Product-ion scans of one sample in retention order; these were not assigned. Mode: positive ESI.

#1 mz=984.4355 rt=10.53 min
strong (>30%): 88.113
medium (5-30%): 342.022 343.022

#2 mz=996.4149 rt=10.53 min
strong (>30%): 996.418
medium (5-30%): 100.113
weak (<5%): 102.127 295.100

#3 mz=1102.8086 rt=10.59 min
strong (>30%): 1102.804
medium (5-30%): 281.051 341.017 355.068 356.070 357.068 371.099 372.102 373.096 429.086 445.118 446.119 447.119
weak (<5%): 267.000 282.050 342.018 343.016 358.070 430.090 431.086 1007.576 1021.600

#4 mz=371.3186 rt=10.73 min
strong (>30%): 129.055 267.005 355.077 371.319
medium (5-30%): 73.048 83.050 88.115 102.127 104.997 107.968 111.045 147.061 241.180 250.960 250.985 259.195 268.265 310.936 310.983 311.109 354.266 354.373

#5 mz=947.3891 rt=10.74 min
strong (>30%): 947.384
medium (5-30%): 610.871 611.878 642.931 643.933 644.943
weak (<5%): 609.867 612.885 612.918 613.889 641.923 645.955 646.949

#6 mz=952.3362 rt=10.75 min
strong (>30%): 952.346
medium (5-30%): 614.891 615.911 645.946 646.949 647.951 845.534 845.555 935.683
weak (<5%): 369.005 383.076 593.266 612.882 613.873 613.896 614.911 621.294 644.900 648.957 875.581 892.218 905.636

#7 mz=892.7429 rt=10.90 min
strong (>30%): 575.377 827.658 857.705 892.744
medium (5-30%): 323.097 875.720
weak (<5%): 295.065 351.128 593.541 603.390 603.426 605.551 619.573 815.625 845.673

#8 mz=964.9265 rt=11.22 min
strong (>30%): 964.917
medium (5-30%): 88.113 929.791 947.803
weak (<5%): 292.246 929.727 947.697 961.862

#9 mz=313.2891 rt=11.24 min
strong (>30%): 91.055 149.022
medium (5-30%): 205.085 269.032 296.195
weak (<5%): 57.072 65.041 83.084 88.114 95.085 102.129 105.030 121.026 187.027 221.165 222.122 239.075 239.083 253.014 277.215 295.156 296.155

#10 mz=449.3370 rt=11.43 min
strong (>30%): 59.063 449.342
weak (<5%): 102.130 432.321

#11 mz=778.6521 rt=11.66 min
strong (>30%): 473.330 743.622 778.656
medium (5-30%): 221.048 461.293 701.569 725.604 761.620
weak (<5%): 116.145 164.986 193.015 237.043 431.294 461.310 489.327 579.527 713.560 713.588 731.582 731.616 760.660 761.647

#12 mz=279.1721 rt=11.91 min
strong (>30%): 98.976 149.023 158.997 159.032
medium (5-30%): 201.046 219.055 219.090
weak (<5%): 54.989 88.113 121.028 158.012 173.051 205.087 219.019

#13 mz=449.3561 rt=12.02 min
strong (>30%): 59.063
weak (<5%): 102.128

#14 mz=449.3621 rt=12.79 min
strong (>30%): 59.063
weak (<5%): 102.128 337.170 414.300

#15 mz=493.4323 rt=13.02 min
strong (>30%): 102.128
medium (5-30%): 103.132 364.173 476.302
weak (<5%): 60.083 149.022 251.048 307.108 308.114 363.173 392.287 420.235

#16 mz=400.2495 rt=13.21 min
strong (>30%): 88.113 400.250
medium (5-30%): 257.969 271.153 339.968 383.283
weak (<5%): 102.132 219.920 220.918 235.947 256.959 279.936 280.058 299.150 315.000 338.969 339.988 382.304

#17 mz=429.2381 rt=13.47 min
strong (>30%): 429.240
medium (5-30%): 368.973 383.331
weak (<5%): 88.112 102.127 103.131 264.954 308.919 308.955 341.011 346.990

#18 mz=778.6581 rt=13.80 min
strong (>30%): 473.327 743.621 778.655
medium (5-30%): 221.047 461.291 725.610 761.633
weak (<5%): 193.017 209.011 237.039 489.317 579.519 713.558 713.591 731.587 731.600 760.652

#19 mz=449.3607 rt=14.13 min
strong (>30%): 59.063
weak (<5%): 102.127

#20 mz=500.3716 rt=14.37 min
strong (>30%): 483.351 500.379
medium (5-30%): 102.128 465.293
weak (<5%): 59.052 88.114 117.092 175.132 192.979 196.974 374.963 380.178 483.300 483.381

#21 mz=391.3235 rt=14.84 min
strong (>30%): 149.023
medium (5-30%): 167.033 279.158
weak (<5%): 57.073 71.087 113.133 121.028 261.148

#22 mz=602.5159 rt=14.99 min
strong (>30%): 88.113 602.516
medium (5-30%): 212.118 525.214
weak (<5%): 537.252 555.254

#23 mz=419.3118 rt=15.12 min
strong (>30%): 149.023 419.318
medium (5-30%): 57.074 71.087 85.102 88.113 127.148 167.033 198.962 251.044 275.159 293.170 298.912 298.950 314.964 336.207 340.934 358.959 359.078 383.312 384.317 402.313

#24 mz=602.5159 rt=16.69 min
strong (>30%): 88.113 602.517
medium (5-30%): 212.117
weak (<5%): 385.330

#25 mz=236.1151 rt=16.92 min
strong (>30%): 159.065 236.114
medium (5-30%): 98.976 158.011 180.108 194.094 194.127 219.087
weak (<5%): 57.075 74.933 97.991 99.045 113.059 115.966 123.046 134.988 152.090 175.986 176.010 218.061 219.123 219.145

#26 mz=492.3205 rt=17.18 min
strong (>30%): 102.128
medium (5-30%): 363.170 419.235 475.298
weak (<5%): 60.084 149.023 251.046 307.109 391.281 492.325

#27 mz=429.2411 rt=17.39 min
strong (>30%): 429.240
medium (5-30%): 308.956 368.979
weak (<5%): 88.114 89.115 102.127 103.130 103.139 236.931 264.952 264.977 308.987 325.034 341.013 346.965 368.921 376.921 383.320 383.339 385.015

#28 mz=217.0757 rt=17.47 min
strong (>30%): 98.976 157.017
medium (5-30%): 54.988 158.012 175.983
weak (<5%): 71.954 97.992 111.044 114.946 115.951 115.966 133.975 135.005 155.069 156.935 156.977 157.051 159.031 173.082 217.078

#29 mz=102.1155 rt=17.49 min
strong (>30%): 60.048 60.084
medium (5-30%): 58.068 74.098
weak (<5%): 53.006 57.073 59.899 72.083

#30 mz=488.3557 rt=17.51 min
strong (>30%): 471.331 488.355
medium (5-30%): 121.066 133.085 165.095 233.190 277.216 359.208
weak (<5%): 88.113 89.061 102.130 103.130 147.076 177.113 177.130 209.116 263.967 315.176 340.048 367.964 428.144 428.280

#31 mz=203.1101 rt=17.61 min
strong (>30%): 82.999 101.008 143.056
medium (5-30%): 101.950 102.093 102.129 111.002 143.019 161.967 162.007 162.021 203.113
weak (<5%): 60.047 71.955 102.953 142.977 161.097

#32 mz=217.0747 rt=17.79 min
strong (>30%): 98.976 157.017
medium (5-30%): 54.988 114.917
weak (<5%): 83.051 115.964 155.069 156.932 156.968 156.980 158.011 158.942 159.002 159.032 173.079 174.945 175.984 217.075

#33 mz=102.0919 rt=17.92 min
strong (>30%): 60.047 102.092
medium (5-30%): 60.083
weak (<5%): 58.068 74.098

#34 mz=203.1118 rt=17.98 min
strong (>30%): 82.999 101.009 143.055
medium (5-30%): 101.950 102.092 111.004 143.018 161.971 203.111
weak (<5%): 60.046 61.927 71.950 102.954 120.941 124.984 125.067 142.931 161.098 162.015 168.109 185.082 186.111

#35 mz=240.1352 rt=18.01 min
strong (>30%): 85.041 127.087 240.135
medium (5-30%): 114.027 149.023 180.978 198.089 198.121 223.147
weak (<5%): 98.979 105.046 111.024 138.966 139.056 156.078 157.978 164.075 179.941 181.100 198.097 223.092 223.124

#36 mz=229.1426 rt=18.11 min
strong (>30%): 55.056 111.046 127.087 127.954 128.088 129.058 168.982 169.070 169.099 187.107 187.148 193.118 194.153 211.134
medium (5-30%): 83.090 85.042 95.964 101.059 127.960 128.067 129.075 169.085

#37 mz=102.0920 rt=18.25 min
strong (>30%): 60.047 102.093
medium (5-30%): 60.084
weak (<5%): 58.068

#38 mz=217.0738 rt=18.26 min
strong (>30%): 98.976 157.016
medium (5-30%): 54.989 71.955 114.918
weak (<5%): 91.054 105.066 111.048 115.964 139.027 156.937 156.972 157.038 158.010 158.938 159.025 159.037 172.951 172.965 173.079 175.987 200.088

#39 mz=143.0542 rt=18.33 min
strong (>30%): 59.064 84.083 101.109 102.093
medium (5-30%): 60.049 83.001 101.032 125.101

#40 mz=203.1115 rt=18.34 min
strong (>30%): 83.000 83.006 101.009 143.056
medium (5-30%): 73.043 101.020 101.960 143.030 161.085
weak (<5%): 162.002

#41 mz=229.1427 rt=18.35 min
strong (>30%): 147.115 170.080 187.146 211.131 212.078 212.134
medium (5-30%): 55.054 111.041 127.081 128.062 187.069 211.143 212.097
weak (<5%): 83.974

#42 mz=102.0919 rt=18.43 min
strong (>30%): 60.047 102.093
medium (5-30%): 60.084
weak (<5%): 58.068 74.099

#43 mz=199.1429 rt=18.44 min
strong (>30%): 98.962 157.974 199.145
medium (5-30%): 57.938 97.990 98.975 113.981 116.949 126.965 138.968 141.043 144.954 157.096 158.009 158.022 181.064
weak (<5%): 113.991 114.026 138.955 139.007 140.002 181.113

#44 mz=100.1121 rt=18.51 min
strong (>30%): 55.058 83.087 100.115
medium (5-30%): 53.042 58.068
weak (<5%): 54.896 55.083

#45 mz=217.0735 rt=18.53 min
strong (>30%): 98.977 157.016
medium (5-30%): 54.989 114.918 158.011 175.982
weak (<5%): 155.073

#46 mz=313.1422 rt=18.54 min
strong (>30%): 91.055 149.023 313.141
medium (5-30%): 205.088
weak (<5%): 57.070 65.041 121.032 133.015 140.043 149.046 205.107 239.071 296.194

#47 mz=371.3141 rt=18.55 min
strong (>30%): 88.112 129.052 129.074 241.174 251.020 288.134 311.081 355.084
medium (5-30%): 59.062 59.068 101.061 111.040 111.050 204.998 259.197 268.993 309.083

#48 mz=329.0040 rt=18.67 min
strong (>30%): 98.986 174.989 252.994 329.004
medium (5-30%): 176.991 250.999
weak (<5%): 80.975 80.984 100.992 165.043 208.969 224.994 240.989 253.024 268.992 284.936 312.330

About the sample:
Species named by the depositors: Homo sapiens
Title: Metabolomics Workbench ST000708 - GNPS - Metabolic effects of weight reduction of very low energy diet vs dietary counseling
